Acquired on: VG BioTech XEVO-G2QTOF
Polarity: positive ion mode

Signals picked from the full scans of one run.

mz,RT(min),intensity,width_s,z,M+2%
315.199,11.22,3.3e2,1,-,-
608.256,11.22,8.1e2,1,-,-
607.257,11.22,6.7e2,1,-,-
362.236,11.22,5.1e2,2,-,-
609.262,11.23,7.8e2,2,1,-
623.255,11.23,6.1e2,1,-,-
101.071,11.23,4.0e2,1,-,-
1185.521,11.23,3.8e2,1,1,-
625.258,11.23,7.6e2,2,-,-
608.265,11.23,7.6e2,1,-,-
260.171,11.23,4.2e2,0,-,-
615.405,11.23,7.8e2,1,-,-
802.462,11.23,6.1e2,2,-,-
657.265,11.23,4.5e2,1,-,-
695.208,11.23,4.2e2,0,-,-
239.239,11.23,4.1e2,1,-,-
799.449,11.23,3.7e2,2,-,-
1223.510,11.23,3.6e2,1,-,-
641.261,11.23,8.0e2,2,1,-
625.271,11.23,7.8e2,1,1,-
657.256,11.23,5.2e2,1,1,-
287.160,11.23,4.3e2,1,-,-
1185.560,11.23,4.0e2,1,1,-
270.279,11.23,3.9e2,2,-,-
596.292,11.24,7.3e2,1,-,-
401.189,11.24,5.3e2,3,-,-
661.402,11.24,3.4e2,1,-,-
637.257,11.24,5.6e2,1,1,-
591.279,11.24,3.6e2,1,-,-
85.076,11.25,5.5e2,2,-,-
397.381,11.25,7.5e2,2,-,-
599.400,11.26,6.1e2,1,-,-
469.317,11.26,3.6e2,1,-,-
432.359,11.26,3.3e2,1,1,-
635.414,11.26,3.4e2,2,-,-
188.958,11.26,9.8e2,6,-,-
801.452,11.26,3.8e2,1,-,-
337.215,11.26,3.5e2,1,-,-
279.089,11.26,7.3e2,1,-,-
279.101,11.26,5.3e2,1,-,-
375.172,11.26,5.0e2,2,1,-
592.281,11.27,9.8e2,1,-,-
337.219,11.27,3.4e2,1,-,-
466.409,11.27,3.5e2,1,-,-
400.206,11.27,4.5e2,1,-,-
240.269,11.27,3.9e2,1,-,-
171.150,11.27,4.1e2,1,-,-
381.243,11.28,4.7e2,1,-,-
801.441,11.28,3.8e2,2,-,-
146.983,11.28,4.0e2,1,-,-
400.186,11.29,3.8e2,1,-,-
459.308,11.29,3.9e2,1,-,-
662.413,11.29,7.6e2,2,-,-
101.072,11.29,4.8e2,2,-,-
163.112,11.30,3.6e2,2,-,-
649.439,11.30,3.3e2,1,-,-
400.199,11.30,8.4e2,2,-,-
398.381,11.30,4.1e2,1,-,-
338.341,11.30,3.5e2,1,-,-
467.278,11.30,4.1e2,2,-,-
181.121,11.30,6.3e2,2,-,-
617.419,11.30,5.5e2,1,-,-
299.199,11.30,6.4e2,1,2,-
828.464,11.30,4.2e2,1,-,-
594.279,11.31,7.2e2,1,-,-
601.426,11.31,5.0e2,1,-,-
299.203,11.31,4.8e2,2,-,-
407.256,11.31,3.9e2,2,1,-
561.376,11.31,5.2e2,1,-,-
635.417,11.31,3.6e2,1,-,-
451.283,11.31,6.8e2,2,1,-
649.421,11.31,3.4e2,1,-,-
381.236,11.32,6.1e2,1,-,-
435.287,11.32,3.7e2,1,-,-
422.305,11.33,7.2e2,2,-,-
407.294,11.33,6.3e2,1,-,-
429.304,11.33,6.5e2,1,1,-
473.322,11.33,5.9e2,2,-,-
429.294,11.33,6.5e2,2,-,-
436.400,11.33,8.2e2,2,1,-
480.424,11.33,7.8e2,1,-,-
407.299,11.33,7.4e2,4,-,-
401.189,11.33,3.7e2,1,1,-
391.337,11.33,3.5e2,1,-,-
828.477,11.33,3.3e2,0,-,-
385.271,11.34,6.1e2,1,-,-
830.489,11.34,4.7e2,1,-,-
827.457,11.34,4.1e2,0,-,-
279.090,11.34,9.1e2,1,1,-
188.956,11.34,9.0e2,2,-,-
615.413,11.34,3.9e2,1,-,-
400.200,11.34,7.3e2,2,-,-
385.278,11.35,4.0e2,1,-,-
547.357,11.35,3.9e2,1,-,-
422.301,11.35,8.4e2,1,-,-
361.231,11.35,7.9e2,1,-,-
621.269,11.36,4.2e2,1,-,-
611.472,11.36,4.1e2,1,-,-
381.242,11.36,4.8e2,1,-,-
547.361,11.37,3.4e2,1,-,-
791.509,11.37,4.9e2,1,1,-
601.420,11.37,3.4e2,1,-,-
616.412,11.37,4.8e2,1,-,-
381.235,11.38,4.9e2,1,-,-
259.169,11.38,6.2e2,2,-,-
381.246,11.38,5.4e2,2,-,-
196.062,11.38,3.5e2,2,-,-
338.339,11.38,6.8e2,1,-,-
661.404,11.38,5.3e2,2,-,-
400.197,11.38,8.9e2,6,-,-
615.397,11.38,7.7e2,1,-,-
661.420,11.39,8.1e2,1,-,-
85.077,11.39,5.0e2,7,-,-
315.196,11.39,3.7e2,1,-,-
689.405,11.39,3.3e2,1,-,-
601.415,11.39,6.0e2,2,-,-
338.345,11.39,4.2e2,1,-,-
422.302,11.39,3.5e2,1,-,-
181.123,11.39,6.2e2,2,-,-
299.203,11.39,4.5e2,1,2,-
616.398,11.39,4.4e2,1,-,-
583.426,11.39,4.1e2,0,-,-
361.239,11.40,8.4e2,5,-,-
451.280,11.40,4.1e2,1,-,-
407.262,11.40,4.0e2,1,-,-
617.422,11.40,3.3e2,1,-,-
662.414,11.40,6.5e2,3,1,-
583.404,11.40,3.4e2,1,-,-
407.294,11.40,5.2e2,1,-,-
401.190,11.40,4.8e2,6,-,-
479.272,11.40,6.9e2,2,1,-
791.504,11.40,6.2e2,1,-,-
397.386,11.40,6.3e2,1,-,-
637.389,11.41,3.8e2,3,-,-
451.284,11.41,4.8e2,3,-,-
407.302,11.41,6.2e2,4,-,-
662.404,11.41,4.5e2,3,-,-
661.424,11.42,6.8e2,1,1,18
791.497,11.42,5.1e2,2,-,-
101.071,11.42,4.4e2,2,-,-
539.339,11.42,4.3e2,1,-,-
171.148,11.42,4.0e2,4,-,-
593.278,11.42,3.4e2,2,-,-
792.523,11.42,3.3e2,1,-,-
791.506,11.42,6.9e2,2,-,-
259.167,11.42,4.1e2,2,-,-
104.107,11.42,5.4e2,2,-,-
196.065,11.42,3.9e2,3,-,-
669.478,11.45,3.4e2,2,-,-
407.294,11.45,4.4e2,2,-,-
627.403,11.45,4.3e2,2,-,-
85.077,11.46,5.9e2,3,-,-
584.417,11.46,5.4e2,2,-,-
600.403,11.46,4.9e2,1,-,-
407.300,11.46,5.5e2,1,1,-
613.420,11.46,6.1e2,2,-,-
381.239,11.46,6.0e2,1,-,-
629.408,11.47,3.8e2,1,-,-
600.421,11.47,6.8e2,1,-,-
585.427,11.47,7.1e2,1,-,-
447.291,11.47,3.5e2,1,-,-
657.414,11.47,3.4e2,1,-,-
669.467,11.47,4.3e2,1,1,-
614.429,11.47,4.4e2,1,-,-
671.273,11.47,3.8e2,1,-,-
656.292,11.47,3.6e2,1,-,-
693.236,11.48,3.6e2,1,-,-
656.275,11.48,6.8e2,1,1,-
639.272,11.48,5.6e2,1,-,-
639.292,11.48,5.1e2,1,-,-
1254.541,11.48,5.3e2,2,-,-
661.411,11.48,3.3e2,1,1,-
648.246,11.48,6.9e2,1,-,-
1253.507,11.48,6.9e2,1,-,-
621.266,11.48,4.6e2,1,-,-
1212.571,11.48,4.3e2,1,-,-
629.275,11.48,4.1e2,2,-,-
623.283,11.49,9.1e2,2,1,-
638.282,11.49,4.3e2,2,-,-
88.076,11.49,3.9e2,2,-,-
274.139,11.49,3.4e2,1,-,-
639.300,11.49,5.0e2,1,-,-
610.321,11.49,3.7e2,1,-,-
1212.561,11.49,3.7e2,1,-,-
407.295,11.50,4.5e2,1,-,-
639.277,11.50,8.8e2,1,-,-
1252.586,11.50,4.5e2,1,-,-
600.404,11.50,3.6e2,1,-,-
621.275,11.50,4.4e2,2,-,-
610.277,11.51,3.6e2,1,-,-
338.345,11.51,3.3e2,1,-,-
647.242,11.51,8.5e2,1,-,-
655.269,11.51,3.8e2,1,-,-
310.309,11.51,9.0e2,2,1,-
648.260,11.51,3.3e2,1,-,-
401.192,11.52,4.3e2,1,-,-
625.439,11.53,5.1e2,1,-,-
400.197,11.54,8.1e2,1,-,-
407.298,11.54,5.9e2,5,-,-
401.185,11.54,3.5e2,1,-,-
